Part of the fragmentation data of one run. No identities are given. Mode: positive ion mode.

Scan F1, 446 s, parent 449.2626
x = { 446.802, 432.343, 412.319, 409.198, 382.848, 371.297, 370.296, 369.370, 369.296, 369.067, 363.081, 352.790, 344.369, 324.842, 312.848, 312.255, 267.270, 260.898, 241.216, 235.183, 130.959, 129.050 };
h = { 69, 56, 85, 135, 59, 59, 483, 59, 999, 59, 93, 72, 56, 76, 61, 93, 70, 55, 52, 79, 65, 62 };

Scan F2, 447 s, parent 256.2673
x = { 237.104, 224.261, 222.782, 198.119, 178.991, 153.129, 150.100, 145.044, 140.155, 108.848, 85.939 };
h = { 694, 694, 559, 576, 610, 407, 593, 762, 457, 999, 593 };

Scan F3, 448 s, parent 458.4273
x = { 458.421, 456.404, 450.750, 441.367, 438.220, 438.182, 423.922, 421.299, 415.356, 400.045, 381.382, 347.257, 340.332, 339.324, 338.299, 335.191, 326.337, 312.348, 282.046, 272.012, 181.085, 120.945 };
h = { 999, 66, 80, 80, 76, 80, 83, 93, 90, 73, 71, 70, 148, 311, 68, 78, 75, 63, 63, 105, 99, 70 };

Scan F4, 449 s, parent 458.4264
x = { 458.421, 451.264, 416.231, 415.364, 393.229, 365.390, 359.796, 344.240, 342.234, 340.324, 339.321, 338.133, 333.185, 331.204, 325.717, 288.916, 245.145, 222.170, 167.080, 148.179, 138.164, 95.076 };
h = { 999, 72, 73, 68, 55, 58, 50, 53, 57, 208, 306, 57, 68, 55, 58, 80, 60, 50, 67, 55, 72, 67 };

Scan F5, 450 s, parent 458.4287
x = { 456.373, 449.818, 449.299, 443.344, 406.141, 389.217, 359.814, 358.031, 351.698, 340.331, 339.378, 339.321, 290.216, 270.243, 247.172, 197.221, 177.105, 120.103, 116.110, 113.133, 109.095, 95.082 };
h = { 122, 148, 154, 127, 125, 122, 163, 151, 187, 222, 122, 999, 125, 157, 133, 145, 243, 133, 130, 142, 142, 127 };

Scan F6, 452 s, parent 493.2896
x = { 491.334, 470.762, 468.265, 462.156, 461.305, 460.799, 460.292, 460.182, 455.527, 438.789, 427.230, 414.321, 413.320, 412.172, 411.166, 395.225, 395.050, 301.310, 197.072, 158.021, 135.111, 107.083 };
h = { 101, 99, 122, 101, 101, 87, 428, 106, 129, 108, 82, 475, 999, 106, 85, 118, 120, 82, 115, 115, 96, 85 };

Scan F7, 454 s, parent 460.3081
x = { 458.420, 458.348, 458.321, 457.335, 450.811, 449.306, 400.258, 380.254, 379.269, 371.034, 369.227, 340.935, 340.326, 339.323, 339.235, 328.258, 325.310, 279.002, 278.291, 199.134, 189.091, 95.078 };
h = { 999, 122, 330, 231, 90, 146, 134, 117, 87, 95, 107, 92, 156, 596, 100, 105, 243, 117, 122, 129, 92, 92 };

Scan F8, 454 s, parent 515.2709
x = { 495.651, 491.313, 437.393, 436.977, 436.375, 435.399, 435.359, 411.305, 410.170, 350.762, 350.248, 329.295, 313.266, 310.223, 285.270, 239.158, 239.134, 222.267, 178.121, 142.937, 133.085, 125.135 };
h = { 208, 194, 185, 249, 362, 203, 999, 203, 194, 253, 267, 194, 163, 158, 194, 249, 194, 185, 190, 203, 221, 176 };

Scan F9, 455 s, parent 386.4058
x = { 384.341, 384.282, 373.828, 370.386, 369.397, 368.386, 366.365, 365.192, 351.374, 338.390, 338.364, 330.205, 327.279, 324.355, 280.800, 213.062, 150.048, 148.005, 142.990, 137.134, 123.121, 116.147 };
h = { 122, 122, 112, 114, 191, 999, 124, 87, 117, 97, 80, 122, 80, 87, 92, 84, 152, 107, 94, 97, 112, 89 };

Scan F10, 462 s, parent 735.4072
x = { 733.463, 732.475, 700.422, 699.448, 655.509, 638.079, 616.442, 615.442, 572.434, 563.360, 524.162, 384.187, 299.175, 283.109, 265.096, 239.090, 227.200, 213.984, 133.962, 133.086, 125.061, 116.048 };
h = { 245, 255, 229, 255, 382, 250, 989, 999, 229, 265, 229, 301, 296, 224, 234, 454, 240, 245, 234, 275, 224, 229 };

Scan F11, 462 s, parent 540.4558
x = { 538.345, 525.425, 524.431, 523.418, 519.334, 503.147, 461.276, 417.235, 330.311, 329.298, 327.201, 285.271, 265.159, 201.044, 177.116, 170.010, 161.111, 159.112, 141.168, 133.082, 103.022, 94.873 };
h = { 171, 253, 235, 999, 147, 150, 193, 135, 144, 319, 358, 316, 129, 138, 271, 180, 132, 129, 141, 376, 156, 141 };

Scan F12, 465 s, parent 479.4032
x = { 479.406, 443.351, 441.208, 431.260, 423.762, 413.322, 413.269, 367.261, 330.307, 329.309, 296.884, 283.181, 241.161, 239.144, 231.138, 225.105, 177.151, 165.087, 133.081, 127.147, 114.137, 112.122 };
h = { 965, 590, 534, 465, 477, 534, 465, 522, 454, 465, 500, 545, 522, 704, 465, 500, 590, 568, 999, 477, 602, 488 };

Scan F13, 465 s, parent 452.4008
x = { 450.323, 449.318, 436.376, 435.371, 418.318, 413.378, 413.282, 411.196, 393.274, 389.341, 382.841, 379.317, 367.185, 349.244, 347.312, 279.735, 255.850, 241.145, 238.888, 221.139, 133.086, 125.050 };
h = { 126, 98, 255, 999, 98, 135, 157, 135, 166, 111, 166, 117, 114, 126, 138, 111, 117, 135, 154, 126, 132, 154 };

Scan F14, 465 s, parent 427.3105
x = { 425.352, 425.287, 425.209, 422.730, 408.335, 400.399, 398.839, 394.091, 379.169, 376.195, 369.312, 347.342, 327.236, 301.093, 297.206, 294.939, 267.179, 262.743, 247.880, 232.038, 221.260, 198.916 };
h = { 59, 999, 57, 59, 58, 55, 57, 52, 54, 74, 70, 75, 77, 54, 62, 61, 58, 57, 62, 57, 64, 67 };

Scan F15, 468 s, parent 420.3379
x = { 403.307, 403.296, 388.958, 382.318, 373.200, 369.235, 351.265, 340.296, 339.281, 305.108, 265.959, 243.947, 173.136, 172.155, 172.136, 171.136, 143.845, 133.982, 127.113, 111.987, 110.850, 95.086 };
h = { 190, 129, 115, 77, 146, 138, 100, 100, 451, 190, 72, 83, 75, 123, 247, 999, 103, 144, 43, 141, 77, 37 };

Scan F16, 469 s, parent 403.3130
x = { 401.390, 401.209, 385.335, 385.295, 384.332, 383.403, 383.294, 382.386, 360.304, 359.243, 358.304, 337.086, 215.088, 191.826, 186.189, 173.133, 172.142, 171.136, 166.938 };
h = { 76, 98, 56, 105, 103, 107, 60, 58, 29, 78, 82, 91, 114, 71, 49, 89, 105, 999, 112 };

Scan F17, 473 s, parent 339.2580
x = { 337.256, 337.157, 337.102, 337.040, 336.014, 335.799, 290.702 };
h = { 183, 239, 999, 183, 189, 122, 172 };

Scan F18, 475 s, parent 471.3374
x = { 471.331, 469.356, 469.292, 469.228, 468.348, 456.348, 455.354, 453.355, 453.262, 451.349, 429.248, 428.231, 415.477, 410.288, 400.462, 362.319, 353.336, 336.938, 276.164, 171.097, 137.134 };
h = { 999, 371, 176, 151, 151, 135, 221, 201, 151, 226, 216, 151, 110, 186, 166, 151, 90, 115, 171, 206, 211 };

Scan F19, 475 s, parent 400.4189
x = { 398.322, 383.396, 382.443, 382.404, 381.335, 353.879, 352.401, 347.197, 316.279, 311.276, 303.293, 299.152, 285.278, 283.274, 260.214, 226.223, 194.952, 155.140, 127.073, 121.100, 109.066, 107.955 };
h = { 684, 507, 630, 999, 575, 383, 561, 780, 411, 534, 507, 561, 424, 657, 808, 438, 383, 520, 561, 575, 397, 424 };

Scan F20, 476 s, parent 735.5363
x = { 733.998, 733.488, 733.446, 715.419, 703.620, 672.928, 639.354, 623.370, 561.837, 560.889, 532.334, 493.343, 454.328, 366.138, 365.139, 356.915, 337.100, 275.186, 243.134, 229.206, 227.123, 226.952 };
h = { 811, 840, 681, 637, 681, 608, 695, 608, 594, 724, 565, 695, 681, 594, 565, 536, 637, 550, 608, 999, 710, 840 };

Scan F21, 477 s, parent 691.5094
x = { 689.497, 684.369, 667.741, 659.424, 658.413, 651.425, 646.380, 638.752, 628.420, 598.802, 486.250, 465.349, 438.313, 337.110, 331.362, 317.166, 309.280, 295.217, 270.306, 261.150, 201.129, 157.106 };
h = { 624, 583, 777, 680, 513, 555, 652, 832, 610, 569, 527, 513, 999, 555, 527, 610, 541, 486, 541, 597, 652, 638 };

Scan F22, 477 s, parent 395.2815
x = { 395.279, 393.311, 392.904, 390.128, 387.244, 381.185, 379.198, 376.358, 374.199, 330.261, 291.318, 281.226, 251.161, 226.937, 211.845, 211.214, 206.995, 142.126, 111.082 };
h = { 999, 72, 133, 57, 125, 68, 106, 129, 46, 175, 72, 125, 114, 144, 133, 186, 152, 152, 152 };

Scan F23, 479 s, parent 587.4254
x = { 587.421, 585.871, 585.561, 585.380, 584.878, 584.384, 551.406, 521.332, 492.803, 391.239, 353.216, 330.184, 300.285, 285.264, 282.270, 281.304, 269.248, 237.220, 221.133, 169.116, 161.094, 133.093 };
h = { 999, 325, 274, 639, 754, 879, 217, 217, 257, 257, 245, 285, 217, 280, 223, 205, 280, 234, 263, 251, 268, 245 };

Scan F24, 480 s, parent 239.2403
x = { 239.241, 237.204, 227.037, 204.885, 187.109, 140.060, 137.134, 123.114, 111.116, 109.098, 109.064, 108.029, 97.101, 95.084 };
h = { 152, 296, 288, 328, 384, 336, 272, 344, 304, 999, 304, 320, 328, 424 };

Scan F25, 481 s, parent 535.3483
x = { 533.367, 533.336, 532.997, 532.367, 529.936, 515.791, 493.329, 473.374, 465.358, 435.406, 428.337, 377.194, 367.824, 358.976, 327.184, 307.253, 276.150, 275.195, 267.152, 197.117, 177.108, 133.085 };
h = { 985, 493, 464, 535, 450, 549, 999, 549, 478, 577, 563, 478, 633, 478, 619, 661, 478, 633, 591, 535, 506, 704 };

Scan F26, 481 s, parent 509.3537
x = { 507.355, 506.213, 500.693, 468.834, 453.329, 441.269, 438.184, 428.341, 427.335, 423.072, 414.498, 279.231, 275.274, 257.249, 255.063, 239.235, 237.146, 221.185, 217.075, 202.947, 159.124, 147.052 };
h = { 278, 291, 166, 215, 229, 246, 170, 498, 999, 229, 188, 157, 193, 363, 206, 246, 175, 224, 251, 206, 179, 184 };

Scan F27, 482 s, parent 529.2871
x = { 529.287, 527.689, 527.327, 526.362, 508.333, 489.251, 485.356, 449.366, 420.126, 408.302, 405.928, 347.092, 336.919, 325.272, 311.289, 311.201, 294.221, 289.254, 264.925, 244.167, 161.094, 142.935 };
h = { 999, 196, 157, 242, 145, 183, 170, 162, 153, 187, 149, 153, 145, 153, 183, 157, 136, 200, 140, 157, 157, 157 };

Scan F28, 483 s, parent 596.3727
x = { 594.695, 594.407, 594.357, 593.429, 564.382, 563.858, 563.370, 562.963, 562.868, 562.368, 561.990, 558.123, 530.294, 530.246, 516.400, 504.799, 446.709, 431.375, 383.315, 253.112, 235.207, 233.112 };
h = { 100, 80, 107, 95, 100, 98, 151, 93, 551, 999, 75, 80, 78, 93, 78, 87, 115, 89, 80, 82, 76, 106 };

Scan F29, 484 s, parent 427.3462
x = { 425.315, 425.285, 424.343, 414.479, 412.091, 403.658, 397.968, 333.381, 330.867, 311.300, 309.277, 294.949, 272.711, 248.855, 235.161, 226.958, 226.941, 204.888, 173.099, 153.055, 133.111, 127.075 };
h = { 642, 642, 613, 528, 542, 542, 485, 471, 613, 870, 556, 671, 528, 685, 542, 999, 571, 556, 599, 556, 699, 556 };

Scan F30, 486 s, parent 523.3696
x = { 521.340, 520.499, 520.413, 520.366, 502.293, 499.225, 497.385, 494.796, 448.680, 443.672, 440.726, 335.251, 311.202, 307.152, 305.372, 282.892, 267.269, 261.029, 230.092, 197.134, 195.099, 112.025 };
h = { 999, 454, 397, 772, 465, 511, 636, 409, 534, 465, 556, 443, 386, 420, 500, 465, 477, 488, 670, 477, 386, 454 };

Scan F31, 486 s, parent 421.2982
x = { 421.292, 419.347, 415.715, 405.700, 405.345, 400.051, 367.355, 359.196, 327.145, 289.132, 287.804, 265.097, 253.996, 249.722, 226.948 };
h = { 999, 102, 78, 31, 107, 112, 81, 85, 76, 26, 40, 159, 66, 71, 57 };

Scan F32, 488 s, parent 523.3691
x = { 521.339, 521.250, 519.429, 515.192, 507.368, 503.513, 497.777, 485.381, 483.235, 457.165, 455.239, 447.395, 408.093, 401.295, 362.671, 355.220, 333.189, 285.237, 189.163, 170.122, 157.847, 121.104 };
h = { 999, 142, 122, 166, 240, 235, 195, 171, 166, 126, 138, 183, 146, 122, 150, 138, 171, 146, 171, 142, 134, 235 };

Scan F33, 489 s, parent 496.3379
x = { 494.571, 494.561, 494.354, 494.321, 493.855, 493.815, 493.347, 485.837, 485.333, 483.357, 481.344, 479.366, 475.167, 458.911, 395.273, 387.292, 346.296, 277.220, 233.952, 226.951, 159.967, 95.084 };
h = { 999, 921, 454, 519, 675, 636, 714, 571, 597, 493, 532, 480, 636, 804, 584, 493, 571, 532, 493, 467, 752, 791 };

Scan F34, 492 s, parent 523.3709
x = { 521.467, 521.343, 520.336, 515.363, 512.448, 491.918, 488.842, 449.321, 444.012, 425.401, 421.236, 407.442, 397.051, 382.307, 381.307, 381.279, 279.185, 267.009, 252.122, 217.821, 195.066, 164.795 };
h = { 297, 999, 273, 347, 215, 231, 339, 239, 388, 289, 231, 314, 297, 372, 289, 363, 314, 330, 248, 198, 305, 322 };

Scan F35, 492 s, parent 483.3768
x = { 483.372, 481.366, 481.267, 457.351, 452.302, 439.265, 436.370, 424.318, 389.877, 369.292, 352.311, 349.894, 341.229, 340.872, 339.400, 323.211, 322.049, 239.235, 227.134, 213.190, 163.108, 157.060 };
h = { 999, 414, 210, 267, 305, 159, 153, 165, 178, 248, 210, 223, 185, 204, 337, 267, 242, 178, 172, 286, 261, 248 };

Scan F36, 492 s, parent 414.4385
x = { 412.702, 412.431, 405.487, 402.060, 399.359, 397.416, 396.422, 394.837, 367.420, 366.414, 362.276, 356.271, 325.204, 321.278, 303.123, 259.164, 255.031, 215.127, 207.974, 203.978, 188.208, 109.099 };
h = { 779, 852, 975, 438, 852, 731, 975, 536, 779, 901, 755, 731, 731, 901, 999, 658, 926, 877, 609, 634, 706, 877 };

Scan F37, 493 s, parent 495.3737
x = { 493.350, 479.336, 477.294, 474.108, 463.395, 460.913, 453.317, 430.925, 429.249, 422.681, 383.300, 381.303, 381.241, 351.359, 317.278, 308.172, 253.293, 237.079, 194.888, 154.880, 147.993, 109.099 };
h = { 345, 373, 345, 317, 299, 299, 364, 355, 392, 458, 345, 999, 290, 523, 430, 290, 345, 392, 299, 299, 383, 420 };

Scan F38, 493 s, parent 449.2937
x = { 447.497, 447.312, 446.264, 443.866, 433.246, 432.347, 428.849, 418.366, 404.274, 403.276, 383.881, 383.300, 382.309, 381.297, 311.761, 277.296, 261.023, 205.134, 192.200, 173.844, 163.009, 151.069 };
h = { 134, 158, 199, 101, 118, 126, 199, 187, 154, 183, 93, 114, 495, 999, 146, 142, 158, 142, 187, 167, 134, 150 };

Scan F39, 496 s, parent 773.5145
x = { 750.211, 727.554, 727.495, 708.523, 707.520, 706.515, 705.508, 687.909, 603.100, 578.669, 517.221, 482.779, 449.312, 426.370, 365.131, 362.928, 287.240, 262.249, 226.950, 218.174, 207.122, 164.127 };
h = { 114, 129, 111, 218, 212, 498, 999, 117, 114, 120, 114, 178, 138, 111, 117, 135, 175, 154, 123, 148, 154, 120 };

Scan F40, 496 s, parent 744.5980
x = { 740.831, 734.717, 727.940, 724.373, 723.120, 707.460, 695.914, 656.382, 647.453, 517.361, 485.292, 431.469, 419.172, 386.223, 375.267, 370.241, 312.294, 311.293, 249.122, 245.897, 101.978, 76.888 };
h = { 759, 684, 759, 870, 888, 888, 943, 906, 759, 703, 759, 943, 833, 759, 870, 814, 721, 740, 999, 851, 906, 759 };

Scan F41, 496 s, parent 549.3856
x = { 547.368, 547.337, 546.406, 506.307, 484.573, 478.241, 472.227, 470.184, 386.239, 365.184, 343.217, 337.141, 337.101, 326.206, 324.242, 237.073, 212.052, 161.205, 158.961 };
h = { 399, 999, 615, 230, 799, 722, 507, 446, 569, 446, 446, 277, 522, 430, 646, 692, 584, 446, 538 };

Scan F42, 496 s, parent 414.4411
x = { 412.398, 411.332, 399.366, 397.420, 396.414, 396.351, 395.363, 378.418, 366.405, 365.055, 355.219, 355.047, 320.661, 283.236, 269.221, 253.185, 208.264, 201.162, 171.122, 156.098, 115.087, 105.066 };
h = { 523, 369, 511, 452, 999, 428, 606, 357, 476, 440, 523, 487, 606, 523, 357, 381, 440, 440, 416, 583, 583, 416 };

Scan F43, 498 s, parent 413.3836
x = { 411.290, 396.426, 396.420, 396.357, 395.411, 395.368, 378.409, 368.356, 366.418, 353.317, 345.167, 343.664, 329.284, 297.292, 245.195, 241.204, 238.916, 205.034, 138.134, 133.095, 131.079, 119.082 };
h = { 320, 246, 473, 240, 346, 999, 320, 300, 346, 253, 306, 240, 240, 240, 260, 246, 273, 293, 280, 326, 293, 366 };

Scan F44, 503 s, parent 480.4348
x = { 478.363, 466.307, 465.397, 464.403, 464.272, 463.393, 445.099, 438.222, 437.210, 392.101, 329.171, 262.920, 241.151, 239.143, 224.144, 223.123, 221.141, 178.116, 177.110, 164.109, 156.086, 78.918 };
h = { 308, 259, 284, 537, 302, 999, 253, 247, 302, 308, 345, 253, 253, 247, 247, 253, 321, 314, 290, 240, 296, 240 };

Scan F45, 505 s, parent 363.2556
x = { 363.252, 361.285, 361.205, 252.773, 251.117, 244.196, 226.949, 207.105, 182.970, 158.960 };
h = { 999, 215, 174, 239, 473, 174, 449, 269, 209, 389 };

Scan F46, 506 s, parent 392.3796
x = { 379.216, 377.350, 376.359, 375.341, 353.287, 350.800, 347.865, 344.953, 236.988, 169.199, 169.005, 160.985, 154.093, 151.094, 127.147 };
h = { 76, 285, 190, 999, 202, 89, 202, 253, 240, 234, 354, 221, 278, 303, 183 };

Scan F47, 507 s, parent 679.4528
x = { 677.477, 677.428, 676.592, 676.349, 616.420, 610.696, 564.821, 494.898, 354.286, 353.329, 353.299, 330.314, 321.239, 319.003, 310.283, 253.137, 251.127, 223.787, 216.920, 203.106, 181.087, 158.969 };
h = { 221, 456, 247, 348, 240, 278, 253, 259, 234, 228, 999, 335, 310, 323, 234, 291, 221, 342, 291, 215, 240, 291 };

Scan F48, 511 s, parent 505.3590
x = { 503.826, 502.393, 501.256, 480.984, 479.965, 468.327, 467.341, 465.166, 463.288, 458.899, 419.315, 388.849, 379.339, 322.865, 322.271, 311.016, 245.779, 226.956, 216.921, 199.160, 190.908, 129.096 };
h = { 872, 904, 571, 857, 714, 651, 603, 666, 777, 555, 635, 587, 587, 777, 682, 635, 603, 999, 635, 698, 666, 603 };

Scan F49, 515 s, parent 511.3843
x = { 509.434, 509.354, 508.340, 493.390, 492.992, 485.947, 441.282, 441.002, 398.211, 396.409, 381.334, 329.229, 307.181, 297.221, 273.791, 267.279, 254.130, 237.239, 233.139, 226.941, 212.952, 209.121 };
h = { 636, 872, 617, 654, 817, 581, 527, 545, 581, 999, 690, 581, 527, 617, 490, 672, 617, 545, 727, 617, 527, 581 };

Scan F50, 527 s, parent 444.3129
x = { 442.385, 442.331, 441.790, 441.310, 439.268, 433.298, 433.265, 428.353, 425.340, 416.799, 409.380, 366.230, 362.931, 360.331, 318.193, 307.672, 275.161, 259.039, 243.941, 227.953, 226.948, 219.130 };
h = { 492, 569, 999, 630, 415, 799, 907, 538, 707, 677, 584, 415, 677, 461, 769, 861, 584, 354, 799, 492, 554, 830 };

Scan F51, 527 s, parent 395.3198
x = { 393.293, 393.224, 388.404, 328.225, 239.238, 228.939, 186.116, 115.053 };
h = { 999, 159, 120, 105, 124, 101, 143, 159 };

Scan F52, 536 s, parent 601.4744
x = { 599.772, 599.456, 598.430, 575.671, 534.441, 533.420, 472.483, 471.791, 464.324, 463.321, 426.962, 419.335, 400.218, 396.377, 379.311, 322.321, 301.058, 296.321, 294.931, 263.123, 226.954, 199.885 };
h = { 282, 248, 999, 269, 255, 351, 269, 248, 282, 303, 275, 255, 262, 331, 344, 255, 241, 282, 282, 296, 262, 248 };

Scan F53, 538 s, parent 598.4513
x = { 596.827, 595.495, 595.010, 579.589, 579.503, 578.502, 576.019, 575.676, 575.342, 452.394, 451.386, 442.324, 426.835, 393.328, 321.328, 306.891, 301.224, 294.945, 253.286, 177.111, 134.091, 133.083 };
h = { 460, 607, 372, 372, 411, 382, 431, 999, 392, 666, 372, 392, 401, 411, 401, 401, 451, 421, 382, 421, 431, 509 };

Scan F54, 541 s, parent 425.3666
x = { 423.356, 423.330, 423.250, 410.372, 340.685, 329.236, 328.727, 318.683, 304.716, 301.320, 291.887, 250.138, 212.067, 193.241, 191.097, 189.130, 163.109, 161.097, 157.107, 129.079, 109.103, 86.098 };
h = { 723, 661, 692, 599, 630, 569, 630, 922, 599, 661, 630, 645, 569, 599, 584, 599, 753, 861, 999, 645, 723, 630 };

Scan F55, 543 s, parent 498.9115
x = { 497.373, 496.232, 491.349, 479.230, 466.691, 452.448, 448.840, 430.918, 428.222, 363.921, 362.920, 361.387, 334.210, 296.962, 294.936, 235.204, 227.986, 227.957, 227.182, 226.948, 199.089, 184.889 };
h = { 253, 149, 104, 182, 71, 169, 195, 331, 331, 208, 246, 318, 292, 285, 162, 318, 91, 246, 143, 999, 182, 279 };

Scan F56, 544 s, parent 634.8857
x = { 632.717, 632.394, 632.064, 631.649, 631.432, 617.874, 595.277, 568.436, 498.903, 493.677, 466.274, 432.931, 430.912, 427.177, 396.183, 362.919, 299.216, 255.225, 233.006, 226.951, 175.103, 158.964 };
h = { 324, 481, 272, 235, 272, 246, 251, 246, 832, 251, 251, 225, 492, 225, 235, 895, 220, 309, 340, 999, 282, 439 };

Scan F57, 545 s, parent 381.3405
x = { 379.063, 377.897, 374.342, 364.932, 334.784, 306.301, 297.947, 283.256, 200.955, 168.188, 128.982, 122.114 };
h = { 203, 542, 728, 542, 609, 491, 559, 847, 677, 508, 457, 999 };

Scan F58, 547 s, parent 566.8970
x = { 566.894, 564.853, 564.474, 564.391, 515.445, 498.898, 432.943, 432.914, 431.927, 431.921, 431.338, 430.912, 430.859, 371.231, 369.254, 362.922, 354.924, 283.260, 226.949, 158.963, 155.061, 103.052 };
h = { 205, 225, 307, 225, 205, 282, 236, 200, 369, 379, 210, 912, 225, 230, 251, 415, 205, 210, 999, 312, 246, 282 };

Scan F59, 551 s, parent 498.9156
x = { 497.292, 496.374, 461.340, 459.341, 457.334, 430.932, 382.263, 366.136, 365.180, 362.936, 362.246, 294.939, 239.109, 226.979, 226.950, 193.806, 191.039, 184.889, 111.077, 110.953 };
h = { 186, 176, 98, 202, 171, 207, 140, 47, 254, 181, 186, 352, 114, 285, 999, 78, 98, 145, 217, 248 };

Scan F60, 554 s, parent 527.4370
x = { 525.810, 525.415, 525.322, 523.462, 507.986, 490.487, 478.740, 460.898, 415.344, 412.999, 388.850, 373.060, 357.144, 325.238, 300.352, 298.863, 280.085, 264.777, 257.243, 242.186, 226.958, 184.884 };
h = { 719, 596, 473, 578, 754, 473, 666, 456, 736, 999, 648, 456, 561, 596, 438, 561, 543, 666, 561, 648, 596, 684 };

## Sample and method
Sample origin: Homo sapiens
Instrument: maXis
Material: skin swab
Clinical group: healthy
Extract: ethanol-water (1:1)
Method: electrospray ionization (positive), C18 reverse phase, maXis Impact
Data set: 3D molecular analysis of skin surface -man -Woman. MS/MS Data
